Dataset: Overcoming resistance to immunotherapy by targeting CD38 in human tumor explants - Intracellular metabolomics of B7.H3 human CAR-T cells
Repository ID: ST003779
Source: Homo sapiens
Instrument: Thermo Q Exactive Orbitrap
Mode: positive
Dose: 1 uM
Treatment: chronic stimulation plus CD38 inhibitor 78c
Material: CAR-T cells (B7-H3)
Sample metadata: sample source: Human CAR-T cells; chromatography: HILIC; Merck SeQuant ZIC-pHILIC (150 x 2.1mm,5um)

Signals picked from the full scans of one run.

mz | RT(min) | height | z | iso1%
132.102 | 9.73 | 1.8e7 | 1 | 6
330.073 | 9.73 | 4.2e6 | 1 | 12
106.050 | 9.73 | 3.0e6 | - | -
399.145 | 9.75 | 5.5e6 | 1 | 17
110.057 | 9.75 | 4.5e6 | - | -
84.044 | 9.77 | 4.1e6 | - | -
216.063 | 9.79 | 1.2e7 | 1 | 5
154.074 | 9.85 | 1.9e7 | - | -
84.045 | 9.85 | 1.0e7 | - | -
104.107 | 9.85 | 8.9e6 | - | -
102.055 | 9.85 | 7.9e6 | 1 | 4
184.074 | 9.86 | 7.7e8 | 1 | 5
148.061 | 9.86 | 2.2e8 | 1 | 6
130.050 | 9.86 | 6.4e7 | 1 | 5
136.064 | 9.86 | 6.0e6 | - | -
340.028 | 9.86 | 2.5e6 | - | -
367.139 | 9.88 | 7.8e6 | 1 | 13
125.000 | 9.88 | 4.3e6 | - | -
185.071 | 9.88 | 2.7e6 | - | -
262.051 | 9.90 | 3.6e7 | 1 | 4
125.071 | 9.90 | 3.4e6 | - | -
206.055 | 9.92 | 1.1e7 | 1 | 7
118.086 | 9.94 | 5.4e6 | - | -
114.092 | 10.02 | 4.2e6 | - | -
83.061 | 10.02 | 2.8e6 | 1 | 9
134.045 | 10.04 | 9.8e6 | 1 | 5
230.114 | 10.04 | 6.7e6 | - | -
139.055 | 10.04 | 5.5e6 | - | -
273.119 | 10.04 | 3.5e6 | 1 | 13
120.066 | 10.04 | 2.9e6 | - | -
428.037 | 10.10 | 1.4e7 | 1 | 12
173.021 | 10.10 | 3.3e6 | 1 | 4
321.093 | 10.12 | 1.3e7 | 1 | 13
166.071 | 10.21 | 2.9e8 | - | -
489.115 | 10.21 | 8.6e6 | 1 | 15
166.064 | 10.25 | 2.9e6 | - | -
166.071 | 10.29 | 3.4e8 | 1 | 6
270.045 | 10.29 | 2.7e6 | - | -
120.066 | 10.31 | 9.5e6 | 1 | 5
248.124 | 10.37 | 6.6e6 | 1 | 11
118.086 | 10.37 | 5.3e6 | - | -
230.066 | 10.42 | 1.3e7 | 1 | 11
231.098 | 10.52 | 3.5e6 | 1 | 10
260.077 | 10.54 | 5.4e6 | 1 | 11
249.045 | 10.58 | 1.8e7 | - | -
104.071 | 10.58 | 4.1e6 | - | -
155.082 | 10.58 | 3.6e6 | 1 | 9
241.031 | 10.58 | 3.0e6 | 1 | 5
275.087 | 10.67 | 3.6e6 | 1 | 12
314.108 | 10.69 | 4.3e6 | 1 | 10
128.034 | 10.77 | 5.8e6 | 1 | 5
172.024 | 10.77 | 4.6e6 | 1 | 6
260.197 | 10.77 | 3.1e6 | 1 | 13
347.072 | 10.91 | 3.3e6 | - | -
508.004 | 10.95 | 2.1e7 | 1 | 11
230.114 | 10.95 | 3.7e6 | 1 | 11
529.970 | 10.95 | 3.1e6 | 1 | 26
136.062 | 10.95 | 2.7e6 | - | -
184.108 | 11.02 | 4.1e6 | - | -
337.172 | 11.04 | 1.3e7 | 1 | 13
166.071 | 11.08 | 1.2e7 | - | -
172.133 | 11.16 | 2.6e6 | - | -
166.071 | 11.18 | 1.2e7 | - | -
171.113 | 11.22 | 4.1e6 | - | -
136.062 | 11.24 | 4.2e6 | 1 | 6
171.113 | 11.28 | 4.0e6 | - | -
171.113 | 11.45 | 3.8e6 | - | -
236.124 | 11.45 | 2.9e6 | 1 | 8
709.936 | 11.55 | 5.3e6 | - | -
710.079 | 11.55 | 4.8e6 | - | -
710.222 | 11.55 | 3.6e6 | - | -
621.319 | 11.55 | 2.8e6 | - | -
166.071 | 11.63 | 6.0e6 | - | -
709.792 | 11.63 | 4.0e6 | - | -
177.087 | 11.65 | 2.0e7 | 1 | 7
171.113 | 11.82 | 3.8e6 | - | -
364.099 | 11.84 | 2.9e6 | - | -
347.072 | 11.92 | 5.3e6 | 1 | 10
166.071 | 11.92 | 5.3e6 | - | -
619.167 | 11.92 | 3.4e6 | 1 | 22
307.077 | 11.94 | 7.0e6 | 1 | 12
171.113 | 12.29 | 3.7e6 | - | -
171.113 | 12.41 | 3.8e6 | - | -
116.071 | 12.51 | 3.2e6 | 1 | 6
133.097 | 12.51 | 2.9e6 | 1 | 6
161.129 | 12.75 | 4.8e6 | 1 | 8
100.087 | 12.79 | 2.6e6 | - | -
101.071 | 12.88 | 7.4e6 | - | -
101.071 | 13.02 | 1.9e7 | - | -
101.071 | 13.14 | 3.7e7 | 1 | 5
132.102 | 13.14 | 1.2e7 | - | -
118.086 | 13.14 | 6.1e6 | - | -
171.113 | 13.14 | 4.4e6 | - | -
172.133 | 13.14 | 3.1e6 | 1 | 10
177.087 | 13.36 | 3.8e7 | 1 | 7
145.061 | 13.36 | 4.5e6 | 1 | 5
246.181 | 13.46 | 4.5e6 | 1 | 11
155.127 | 13.48 | 1.7e7 | - | -
100.087 | 13.48 | 5.0e6 | 1 | 5
101.071 | 13.56 | 1.2e7 | - | -
147.113 | 13.58 | 4.7e6 | 1 | 7
130.086 | 13.58 | 2.7e6 | 1 | 7
155.127 | 13.60 | 2.5e7 | - | -
137.104 | 13.60 | 1.3e7 | - | -
218.186 | 13.60 | 4.2e6 | 1 | 11
101.071 | 13.85 | 8.1e6 | - | -
175.119 | 14.09 | 1.3e8 | 1 | 7
184.124 | 14.09 | 7.0e6 | - | -
185.127 | 14.11 | 1.4e8 | 1 | 0
132.102 | 14.24 | 6.5e6 | - | -
132.102 | 14.98 | 8.8e6 | - | -
132.102 | 15.50 | 8.6e6 | - | -
132.102 | 15.95 | 8.5e6 | - | -
118.086 | 16.03 | 4.7e6 | - | -
172.133 | 16.23 | 2.8e6 | - | -
165.087 | 16.89 | 4.7e6 | - | -
165.087 | 17.01 | 6.8e6 | - | -
186.222 | 17.13 | 9.4e6 | 1 | 12
124.087 | 17.13 | 4.5e6 | - | -
130.159 | 17.13 | 3.2e6 | 1 | 9
124.087 | 17.25 | 4.2e6 | 1 | 6
118.086 | 17.31 | 4.7e6 | - | -
165.087 | 17.49 | 7.4e7 | - | -
166.090 | 17.55 | 4.3e6 | 1 | 13
146.165 | 17.55 | 2.5e6 | 1 | 9
130.958 | 17.71 | 3.3e6 | - | -
341.885 | 17.78 | 3.9e6 | - | -
906.777 | 17.78 | 3.5e6 | 1 | 19
760.793 | 17.78 | 2.7e6 | - | -
236.922 | 17.78 | 2.6e6 | - | -
318.900 | 17.80 | 2.4e7 | 1 | 4
402.883 | 17.80 | 2.1e7 | - | -
570.847 | 17.80 | 1.1e7 | - | -
486.865 | 17.80 | 1.0e7 | - | -
676.811 | 17.80 | 6.9e6 | 1 | 11
654.830 | 17.80 | 6.9e6 | 1 | 10
698.793 | 17.80 | 5.4e6 | 1 | 10
380.900 | 17.80 | 5.2e6 | - | -
716.830 | 17.80 | 5.0e6 | - | -
822.795 | 17.80 | 4.2e6 | - | -
128.954 | 17.82 | 6.4e8 | - | -
446.847 | 17.82 | 4.7e7 | 1 | 5
424.865 | 17.82 | 1.9e7 | 1 | 6
208.939 | 17.82 | 1.5e7 | - | -
252.928 | 17.82 | 1.1e7 | 1 | 4
592.829 | 17.82 | 8.8e6 | 1 | 8
738.812 | 17.82 | 4.6e6 | 1 | 13
130.958 | 17.82 | 3.9e6 | - | -
782.776 | 17.82 | 3.8e6 | 1 | 10
212.936 | 17.82 | 3.8e6 | - | -
354.895 | 17.82 | 3.1e6 | - | -
804.758 | 17.82 | 3.0e6 | - | -
398.885 | 17.82 | 3.0e6 | - | -
234.918 | 17.84 | 2.0e8 | 1 | 2
274.910 | 17.84 | 1.9e8 | 1 | 2
340.882 | 17.84 | 1.1e8 | - | -
380.875 | 17.84 | 7.0e7 | 1 | 3
168.946 | 17.84 | 6.9e7 | 1 | 1
486.839 | 17.84 | 2.7e7 | 1 | 4
552.812 | 17.84 | 2.3e7 | - | -
508.847 | 17.84 | 1.2e7 | 1 | 5
314.903 | 17.84 | 9.9e6 | 1 | 3
358.893 | 17.84 | 9.9e6 | - | -
530.830 | 17.84 | 9.4e6 | 1 | 8
636.793 | 17.84 | 8.0e6 | - | -
592.803 | 17.84 | 7.8e6 | 1 | 7
614.811 | 17.84 | 7.6e6 | - | -
658.775 | 17.84 | 7.3e6 | - | -
420.867 | 17.84 | 4.9e6 | - | -
720.775 | 17.84 | 4.1e6 | - | -
764.738 | 17.84 | 3.1e6 | - | -
296.918 | 17.90 | 1.0e7 | - | -
128.949 | 17.90 | 4.2e6 | - | -
884.794 | 17.90 | 3.0e6 | 1 | 14
128.960 | 17.90 | 2.6e6 | - | -
464.883 | 17.92 | 7.8e6 | - | -
129.957 | 17.92 | 7.4e6 | - | -
632.848 | 17.92 | 6.2e6 | - | -
526.884 | 17.92 | 5.9e6 | - | -
548.866 | 17.92 | 5.8e6 | - | -
130.958 | 17.93 | 4.1e6 | - | -
800.812 | 17.93 | 3.7e6 | - | -
128.949 | 17.93 | 3.5e6 | - | -
128.959 | 17.97 | 5.2e6 | - | -
290.884 | 18.20 | 5.5e6 | - | -
250.892 | 18.22 | 7.5e6 | 1 | 2
160.901 | 18.22 | 4.2e6 | - | -
184.920 | 18.22 | 3.6e6 | - | -
356.856 | 18.22 | 2.8e6 | - | -
144.928 | 18.24 | 3.1e7 | 1 | 1
78.956 | 18.28 | 2.6e6 | - | -
160.902 | 18.30 | 7.8e6 | 1 | 1
250.051 | 18.30 | 2.5e6 | - | -
130.159 | 18.34 | 2.6e6 | 1 | 9
160.902 | 18.40 | 6.8e6 | - | -
165.087 | 18.66 | 4.6e6 | - | -
118.086 | 18.74 | 4.6e6 | - | -
234.918 | 19.67 | 2.8e6 | - | -
146.165 | 19.67 | 2.7e6 | 1 | 9
212.095 | 19.91 | 1.5e7 | - | -
171.113 | 19.91 | 2.6e6 | - | -
132.102 | 19.93 | 6.1e6 | 1 | 6
